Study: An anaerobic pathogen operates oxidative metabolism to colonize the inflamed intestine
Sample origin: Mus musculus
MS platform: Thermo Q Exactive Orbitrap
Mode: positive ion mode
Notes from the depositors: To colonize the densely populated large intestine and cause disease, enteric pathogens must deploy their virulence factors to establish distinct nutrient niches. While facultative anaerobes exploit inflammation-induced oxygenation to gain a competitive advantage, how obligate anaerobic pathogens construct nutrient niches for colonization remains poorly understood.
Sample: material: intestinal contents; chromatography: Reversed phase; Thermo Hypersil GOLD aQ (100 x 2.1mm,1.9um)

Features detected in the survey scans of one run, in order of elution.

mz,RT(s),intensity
639.3238,547,1.2e6
118.0862,547,1.9e6
83.0609,547,9.7e5
85.0846,547,7.7e5
239.1391,547,1.6e6
232.0970,548,2.8e6
239.1391,548,1.6e6
83.0609,550,9.4e5
163.1330,552,1.2e6
118.0862,552,1.8e6
146.0602,552,7.9e5
118.0862,553,1.8e6
163.1330,553,1.5e6
416.7683,553,1.1e6
389.2289,554,1.1e6
489.9743,555,1.0e6
83.0609,555,9.8e5
118.0862,556,1.9e6
163.1330,558,1.9e6
118.0862,558,1.9e6
350.2075,559,2.1e6
245.1749,561,7.4e5
118.0862,562,1.9e6
378.2388,563,7.8e5
163.1330,563,1.9e6
118.0862,563,1.8e6
538.7983,565,1.2e6
163.1330,565,2.0e6
118.0862,565,1.8e6
530.2786,567,1.3e6
385.2123,567,3.6e6
83.0609,567,9.7e5
163.1330,569,2.5e6
163.1330,570,2.6e6
74.0964,570,7.5e5
366.1549,572,2.0e6
83.0609,572,9.3e5
163.1330,573,2.3e6
477.2711,573,1.9e6
118.0862,573,1.8e6
83.0609,575,1.1e6
241.1435,575,9.5e5
163.1330,577,1.4e6
118.0862,578,1.8e6
271.0602,579,2.8e6
118.0862,580,1.9e6
243.0879,580,1.6e6
74.0964,580,8.2e5
118.0862,581,1.9e6
273.0758,581,3.9e6
243.0879,581,3.1e6
465.2347,582,1.1e6
234.1490,583,1.3e6
163.1330,583,9.4e5
763.6329,583,1.8e6
514.2837,583,1.2e6
764.1343,583,8.2e5
763.3834,583,8.2e5
74.0964,584,9.3e5
118.0862,584,1.9e6
283.1112,584,3.0e6
435.1563,585,4.6e6
458.2321,585,2.0e6
724.4145,586,7.8e5
118.0862,586,2.1e6
693.3856,586,8.0e5
83.0609,587,1.0e6
225.1123,587,9.0e5
207.1018,587,8.8e5
118.0862,589,1.9e6
273.1697,589,8.4e5
559.9654,591,1.2e6
513.2997,592,1.4e6
74.0964,592,8.2e5
118.0862,593,1.9e6
536.2899,594,1.2e6
484.2808,594,3.7e6
529.3386,594,8.9e5
83.0609,595,1.1e6
467.2502,596,1.4e6
83.0609,596,9.7e5
289.1646,597,2.1e6
306.1911,597,2.0e6
83.0609,597,8.1e5
311.1465,598,1.9e6
334.2224,598,9.1e5
83.0609,599,1.0e6
272.0634,599,2.6e6
118.0862,600,1.9e6
83.0609,600,1.0e6
118.0861,601,2.1e6
293.0419,602,1.4e6
83.0609,602,1.1e6
74.0964,602,8.7e5
118.0862,603,2.1e6
83.0609,603,1.1e6
700.3566,604,8.5e5
83.0609,609,9.6e5
608.8248,609,7.5e5
549.3207,612,3.5e6
